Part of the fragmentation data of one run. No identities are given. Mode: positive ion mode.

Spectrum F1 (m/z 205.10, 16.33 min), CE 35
	[188.14,100]
	[189.19,10]

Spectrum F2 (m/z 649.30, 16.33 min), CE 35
	[188.21,37]
	[205.19,100]

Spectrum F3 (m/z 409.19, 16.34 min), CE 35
	[188.13,32]
	[205.11,100]

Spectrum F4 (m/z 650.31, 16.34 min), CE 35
	[188.11,38]
	[205.14,100]
	[206.21,7]

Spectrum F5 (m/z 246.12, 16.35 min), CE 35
	[73.99,16]
	[112.14,20]
	[113.23,37]
	[117.16,16]
	[133.16,20]
	[135.47,11]
	[149.21,22]
	[157.18,18]
	[170.04,17]
	[171.11,72]
	[172.22,14]
	[180.11,17]
	[182.12,61]
	[185.38,21]
	[190.22,36]
	[191.05,25]
	[199.16,70]
	[203.64,65]
	[204.57,40]
	[205.22,28]
	[210.15,27]
	[215.93,100]
	[218.15,78]
	[227.22,56]
	[228.35,31]
	[229.19,30]
	[230.23,15]
	[231.87,23]

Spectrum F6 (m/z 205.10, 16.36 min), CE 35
	[188.10,100]
	[189.11,9]

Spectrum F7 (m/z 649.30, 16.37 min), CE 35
	[188.18,35]
	[205.07,100]

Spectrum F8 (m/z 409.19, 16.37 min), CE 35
	[188.13,35]
	[205.07,100]

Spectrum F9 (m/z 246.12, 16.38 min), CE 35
	[104.10,11]
	[113.11,15]
	[114.11,14]
	[115.07,10]
	[135.19,10]
	[145.04,15]
	[146.19,17]
	[157.52,14]
	[159.16,15]
	[171.23,12]
	[182.23,8]
	[190.20,13]
	[191.26,15]
	[199.15,17]
	[200.91,29]
	[202.24,31]
	[204.07,76]
	[205.12,21]
	[215.11,12]
	[216.15,37]
	[217.35,49]
	[218.14,39]
	[224.63,27]
	[226.13,13]
	[227.20,36]
	[228.29,43]
	[229.26,100]
	[231.50,9]

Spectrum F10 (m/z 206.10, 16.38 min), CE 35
	[188.09,100]
	[189.10,11]

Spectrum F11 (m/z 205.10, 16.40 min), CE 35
	[188.09,100]
	[189.10,9]

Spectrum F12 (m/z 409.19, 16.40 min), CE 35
	[188.11,35]
	[205.08,100]

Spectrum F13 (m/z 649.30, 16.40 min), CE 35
	[188.22,33]
	[205.17,100]

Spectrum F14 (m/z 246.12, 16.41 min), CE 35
	[83.78,10]
	[113.05,27]
	[121.12,21]
	[133.23,12]
	[146.30,10]
	[156.18,10]
	[167.33,9]
	[169.14,21]
	[170.19,13]
	[171.01,29]
	[172.62,17]
	[177.21,22]
	[182.24,30]
	[183.19,12]
	[185.46,12]
	[186.30,23]
	[191.03,16]
	[200.22,31]
	[204.11,100]
	[205.32,18]
	[209.28,23]
	[216.13,12]
	[217.90,53]
	[219.38,10]
	[227.09,30]
	[228.10,41]
	[229.14,30]
	[230.18,23]

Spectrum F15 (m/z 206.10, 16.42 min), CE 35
	[188.11,100]
	[189.11,12]

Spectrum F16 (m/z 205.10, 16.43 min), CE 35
	[188.14,100]
	[189.15,11]

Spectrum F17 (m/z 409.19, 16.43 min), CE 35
	[188.15,35]
	[205.11,100]

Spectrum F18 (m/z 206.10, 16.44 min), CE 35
	[188.11,100]
	[189.11,10]

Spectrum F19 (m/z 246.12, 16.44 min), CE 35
	[86.25,17]
	[103.04,13]
	[113.02,43]
	[124.93,14]
	[145.19,18]
	[150.27,17]
	[159.45,12]
	[171.20,51]
	[173.30,25]
	[176.19,14]
	[177.02,11]
	[186.24,26]
	[190.97,16]
	[199.26,24]
	[199.98,52]
	[202.10,35]
	[204.18,100]
	[205.17,64]
	[209.30,24]
	[211.05,26]
	[216.00,12]
	[216.78,41]
	[218.11,37]
	[227.22,68]
	[228.03,65]
	[229.06,58]
	[236.70,18]
	[238.15,25]

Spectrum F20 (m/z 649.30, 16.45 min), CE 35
	[188.18,46]
	[205.21,100]
	[581.39,5]

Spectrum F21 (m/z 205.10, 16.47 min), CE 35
	[188.11,100]
	[189.14,10]

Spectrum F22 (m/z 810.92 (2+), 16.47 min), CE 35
	[308.32,6]
	[666.17,34]
	[667.10,6]
	[679.86,64]
	[680.51,54]
	[681.57,11]
	[722.37,22]
	[723.17,19]
	[727.39,8]
	[728.08,7]
	[736.39,95]
	[737.08,100]
	[738.13,9]
	[788.18,33]
	[789.12,12]
	[792.94,8]
	[793.70,10]
	[994.47,7]
	[995.69,4]
	[1065.58,12]
	[1066.53,10]
	[1136.94,5]
	[1164.59,30]
	[1165.61,18]
	[1166.66,10]
	[1221.55,13]
	[1222.53,9]
	[1223.71,5]

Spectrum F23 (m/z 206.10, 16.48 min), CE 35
	[188.14,100]
	[189.15,11]

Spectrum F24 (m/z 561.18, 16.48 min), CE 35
	[188.15,55]
	[205.09,100]

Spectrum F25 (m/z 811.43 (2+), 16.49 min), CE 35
	[308.25,6]
	[538.42,4]
	[666.16,26]
	[667.10,6]
	[680.13,100]
	[681.10,18]
	[722.65,26]
	[723.56,5]
	[727.73,12]
	[736.45,85]
	[737.11,92]
	[738.01,15]
	[788.13,29]
	[789.12,5]
	[793.25,9]
	[794.18,9]
	[994.49,7]
	[1065.55,17]
	[1066.60,9]
	[1164.68,29]
	[1165.64,21]
	[1166.65,8]
	[1221.62,12]
	[1222.63,7]

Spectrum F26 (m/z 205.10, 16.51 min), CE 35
	[188.14,100]
	[189.20,10]

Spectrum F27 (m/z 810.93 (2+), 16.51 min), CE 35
	[666.16,18]
	[680.12,57]
	[681.16,11]
	[722.65,17]
	[727.83,7]
	[736.65,100]
	[737.59,17]
	[787.89,15]
	[788.60,7]
	[793.58,8]
	[994.64,5]
	[1065.55,9]
	[1066.61,4]
	[1164.64,19]
	[1165.67,12]
	[1221.61,7]
	[1222.71,6]

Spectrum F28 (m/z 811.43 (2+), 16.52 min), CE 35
	[665.83,10]
	[666.56,10]
	[680.14,59]
	[681.08,12]
	[722.63,17]
	[723.53,4]
	[727.62,5]
	[736.65,100]
	[737.57,21]
	[788.22,17]
	[789.07,5]
	[793.51,7]
	[994.55,4]
	[1065.46,9]
	[1066.67,4]
	[1164.68,18]
	[1165.65,14]
	[1221.65,7]
	[1222.69,7]

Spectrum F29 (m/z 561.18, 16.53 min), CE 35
	[188.19,52]
	[205.14,100]
	[531.66,4]
	[533.37,5]

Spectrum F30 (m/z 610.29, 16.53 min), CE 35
	[195.16,15]
	[236.26,6]
	[365.25,11]
	[368.16,10]
	[395.34,5]
	[397.26,100]
	[398.28,25]
	[399.39,5]
	[436.23,12]
	[448.28,96]
	[449.27,24]
	[450.31,4]
	[577.34,26]
	[578.39,8]

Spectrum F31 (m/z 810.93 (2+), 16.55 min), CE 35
	[308.37,6]
	[666.14,31]
	[666.98,7]
	[680.10,83]
	[681.05,32]
	[722.69,27]
	[723.53,4]
	[727.88,7]
	[728.66,7]
	[736.37,100]
	[737.09,80]
	[738.12,10]
	[788.11,31]
	[789.11,8]
	[793.25,10]
	[794.16,5]
	[994.45,7]
	[1065.60,13]
	[1164.65,30]
	[1165.62,16]
	[1166.67,6]
	[1221.71,17]
	[1222.71,7]
	[1223.82,5]

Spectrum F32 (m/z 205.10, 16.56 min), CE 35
	[188.15,100]
	[189.13,10]

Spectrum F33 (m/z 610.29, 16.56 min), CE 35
	[195.13,18]
	[236.18,9]
	[365.33,18]
	[366.29,5]
	[368.32,14]
	[396.55,12]
	[397.28,100]
	[398.25,30]
	[436.22,15]
	[448.29,100]
	[449.30,24]
	[450.31,5]
	[577.35,31]
	[578.35,10]

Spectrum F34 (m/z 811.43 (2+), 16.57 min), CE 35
	[665.87,8]
	[666.61,10]
	[679.88,40]
	[680.52,31]
	[681.57,4]
	[722.62,14]
	[727.72,6]
	[736.63,100]
	[737.65,19]
	[788.15,15]
	[789.17,7]
	[793.24,7]
	[994.42,4]
	[1065.61,6]
	[1164.63,19]
	[1165.64,9]
	[1221.69,10]
	[1222.67,5]

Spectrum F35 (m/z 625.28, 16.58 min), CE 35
	[381.28,10]
	[395.32,20]
	[413.30,41]
	[414.39,10]
	[450.42,4]
	[593.28,19]
	[607.31,100]
	[608.42,35]

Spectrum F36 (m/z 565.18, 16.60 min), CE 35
	[433.10,100]

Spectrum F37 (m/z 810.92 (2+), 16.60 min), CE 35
	[666.19,19]
	[679.88,38]
	[680.52,38]
	[681.47,5]
	[722.40,13]
	[723.22,11]
	[727.67,6]
	[736.66,100]
	[737.59,21]
	[788.13,15]
	[789.31,8]
	[793.71,4]
	[994.56,6]
	[1065.64,7]
	[1066.58,7]
	[1164.62,22]
	[1165.62,12]
	[1166.65,5]
	[1221.67,9]
	[1222.72,7]

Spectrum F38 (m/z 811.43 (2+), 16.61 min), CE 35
	[666.16,12]
	[680.13,67]
	[681.15,9]
	[722.69,14]
	[723.44,4]
	[736.62,100]
	[737.61,19]
	[788.17,17]
	[789.09,5]
	[793.39,10]
	[994.66,5]
	[1065.58,9]
	[1066.65,5]
	[1164.62,19]
	[1165.58,13]
	[1166.72,4]
	[1221.64,6]
	[1222.72,7]

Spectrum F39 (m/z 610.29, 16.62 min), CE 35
	[195.20,18]
	[236.20,8]
	[365.21,13]
	[366.27,6]
	[368.22,11]
	[395.36,4]
	[396.28,5]
	[397.29,97]
	[398.24,25]
	[399.25,4]
	[436.17,14]
	[437.21,4]
	[448.27,100]
	[449.32,24]
	[450.30,5]
	[577.28,24]
	[578.37,10]

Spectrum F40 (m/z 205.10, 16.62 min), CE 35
	[188.11,100]
	[189.18,11]

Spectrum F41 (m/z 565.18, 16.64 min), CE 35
	[433.07,100]

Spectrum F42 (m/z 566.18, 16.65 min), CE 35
	[433.10,100]
	[434.18,15]

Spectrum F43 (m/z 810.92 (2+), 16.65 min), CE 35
	[666.14,19]
	[680.09,64]
	[681.06,16]
	[722.64,18]
	[723.54,4]
	[727.63,7]
	[736.62,100]
	[737.57,21]
	[787.93,9]
	[788.61,10]
	[793.19,11]
	[994.43,5]
	[1065.53,10]
	[1066.62,6]
	[1164.62,19]
	[1165.63,12]
	[1166.55,5]
	[1221.61,7]
	[1222.72,8]

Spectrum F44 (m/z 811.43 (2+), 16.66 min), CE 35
	[666.17,13]
	[680.09,53]
	[680.97,13]
	[722.43,8]
	[723.05,5]
	[727.91,9]
	[736.66,100]
	[737.55,16]
	[788.19,16]
	[789.22,4]
	[792.92,4]
	[793.73,6]
	[994.55,4]
	[1065.47,7]
	[1066.56,6]
	[1164.49,15]
	[1165.63,12]
	[1221.60,8]
	[1222.66,5]

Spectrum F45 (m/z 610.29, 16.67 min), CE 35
	[195.15,18]
	[236.16,7]
	[365.21,16]
	[366.20,5]
	[368.30,13]
	[397.26,100]
	[398.30,24]
	[436.18,16]
	[437.33,4]
	[448.24,92]
	[449.26,24]
	[450.26,5]
	[577.37,26]
	[578.31,8]

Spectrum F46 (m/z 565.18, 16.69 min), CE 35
	[433.10,100]

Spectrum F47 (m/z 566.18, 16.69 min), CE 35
	[433.07,100]
	[434.03,17]

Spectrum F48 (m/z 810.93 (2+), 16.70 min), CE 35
	[308.24,4]
	[665.86,10]
	[666.58,10]
	[680.13,67]
	[681.16,14]
	[722.42,9]
	[723.12,6]
	[727.76,7]
	[736.66,100]
	[737.60,27]
	[788.25,17]
	[793.40,8]
	[994.60,5]
	[1065.53,9]
	[1066.64,5]
	[1164.59,19]
	[1165.57,10]
	[1221.62,8]
	[1222.70,4]
	[1223.74,4]

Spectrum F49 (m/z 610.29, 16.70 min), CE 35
	[195.09,18]
	[236.25,8]
	[365.32,11]
	[366.28,5]
	[368.29,11]
	[395.31,4]
	[397.25,98]
	[398.37,24]
	[436.27,13]
	[448.26,100]
	[449.30,25]
	[577.38,25]
	[578.39,11]

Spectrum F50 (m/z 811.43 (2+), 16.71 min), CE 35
	[666.03,16]
	[679.91,29]
	[680.57,35]
	[722.60,12]
	[736.64,100]
	[737.54,18]
	[788.21,14]
	[793.26,6]
	[994.50,5]
	[1065.55,7]
	[1164.62,16]
	[1165.57,8]
	[1221.65,6]
	[1222.66,4]

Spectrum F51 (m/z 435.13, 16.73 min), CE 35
	[297.12,10]
	[389.15,49]
	[390.12,10]
	[407.10,5]
	[417.07,100]
	[418.13,15]

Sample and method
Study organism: Glycine max
MS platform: LTQ-FT (Thermo Fisher Scientific)
Sample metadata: tissue: green seed; organism: Glycine max; cultivar: Koitozairai
Study: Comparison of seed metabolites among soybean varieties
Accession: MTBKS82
